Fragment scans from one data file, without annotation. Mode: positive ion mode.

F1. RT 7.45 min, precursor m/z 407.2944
407.2944	100

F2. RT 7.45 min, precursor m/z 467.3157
467.3156	100

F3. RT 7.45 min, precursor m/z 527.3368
527.3367	100

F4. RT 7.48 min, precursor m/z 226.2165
226.2165	100

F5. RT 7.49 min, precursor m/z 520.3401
520.3401	100

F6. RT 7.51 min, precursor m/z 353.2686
353.2686	100

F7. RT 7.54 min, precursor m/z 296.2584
296.2585	100

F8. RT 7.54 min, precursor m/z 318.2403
318.2404	100

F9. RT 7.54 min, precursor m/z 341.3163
341.3163	100

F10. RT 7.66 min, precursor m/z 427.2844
427.2844	100

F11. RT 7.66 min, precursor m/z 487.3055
487.3055	100
483.3105	1

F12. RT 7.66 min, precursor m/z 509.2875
509.2875	100

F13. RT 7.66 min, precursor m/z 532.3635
532.3633	100

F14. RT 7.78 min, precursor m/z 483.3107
483.3108	100

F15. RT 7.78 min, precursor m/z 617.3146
617.3147	100

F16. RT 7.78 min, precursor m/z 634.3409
634.3408	100

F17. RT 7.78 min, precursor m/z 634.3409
483.3098	100
423.2885	55
405.2759	45
283.1701	99
163.1121	96
137.1317	44
135.0802	49
121.1015	51
109.0653	42
95.0500	58

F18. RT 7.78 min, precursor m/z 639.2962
639.2962	100

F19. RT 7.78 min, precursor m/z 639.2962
639.2959	100
611.8753	4
579.2740	12
470.1655	4
463.4037	4
445.2696	5
57.0709	5

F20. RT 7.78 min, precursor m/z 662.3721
662.3721	100

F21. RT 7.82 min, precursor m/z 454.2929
454.2930	100

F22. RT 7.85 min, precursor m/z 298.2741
298.2740	100

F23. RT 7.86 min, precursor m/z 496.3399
496.3401	100

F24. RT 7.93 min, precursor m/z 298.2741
298.2741	100

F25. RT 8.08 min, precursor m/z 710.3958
710.3958	100

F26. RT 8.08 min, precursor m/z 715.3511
715.3510	100

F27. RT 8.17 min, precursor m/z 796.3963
796.3964	100

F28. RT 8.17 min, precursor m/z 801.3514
801.3513	100

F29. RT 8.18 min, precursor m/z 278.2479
278.2479	100

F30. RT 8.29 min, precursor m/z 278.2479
278.2479	100

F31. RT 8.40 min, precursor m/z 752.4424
752.4423	100

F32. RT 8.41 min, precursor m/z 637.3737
637.3738	100

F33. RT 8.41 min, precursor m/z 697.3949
697.3950	100

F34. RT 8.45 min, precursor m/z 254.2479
254.2479	100

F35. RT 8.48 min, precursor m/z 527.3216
527.3217	100

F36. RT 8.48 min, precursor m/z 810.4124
810.4127	100

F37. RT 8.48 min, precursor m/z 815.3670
815.3671	100

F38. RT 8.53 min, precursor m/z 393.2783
393.2786	100

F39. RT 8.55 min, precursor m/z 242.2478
242.2478	100

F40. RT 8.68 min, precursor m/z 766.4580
766.4579	100

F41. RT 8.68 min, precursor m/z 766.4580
281.1405	50
172.1288	54
127.0391	100
111.8895	45
99.0809	87
85.0654	77
74.0928	52
71.0862	95
69.9757	37
57.0707	91

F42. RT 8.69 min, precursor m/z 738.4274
738.4275	100

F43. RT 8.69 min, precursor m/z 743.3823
743.3823	100

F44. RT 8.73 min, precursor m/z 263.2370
263.2370	100

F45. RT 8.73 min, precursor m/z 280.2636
280.2636	100

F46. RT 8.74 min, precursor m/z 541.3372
541.3373	100

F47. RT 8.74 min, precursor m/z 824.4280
824.4280	100

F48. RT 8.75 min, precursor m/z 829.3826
829.3824	100

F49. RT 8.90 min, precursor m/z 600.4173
600.4174	100
599.4098	18

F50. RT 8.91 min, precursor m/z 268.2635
268.2635	100

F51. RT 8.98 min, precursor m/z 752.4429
752.4431	100

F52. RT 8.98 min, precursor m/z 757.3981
757.3983	100

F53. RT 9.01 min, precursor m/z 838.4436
838.4442	100

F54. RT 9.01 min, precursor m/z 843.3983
843.3984	100

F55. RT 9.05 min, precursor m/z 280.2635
280.2635	100

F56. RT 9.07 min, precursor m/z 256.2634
256.2635	100

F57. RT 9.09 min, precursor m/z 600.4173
600.4175	100
599.4099	10

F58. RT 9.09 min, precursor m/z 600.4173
255.1742	68
211.1493	68
209.1315	64
171.1170	98
157.1012	79
145.1013	98
133.1011	96
119.0860	92
105.0704	100
93.0704	77

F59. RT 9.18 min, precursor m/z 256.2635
256.2635	100

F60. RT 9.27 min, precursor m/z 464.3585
464.3586	100
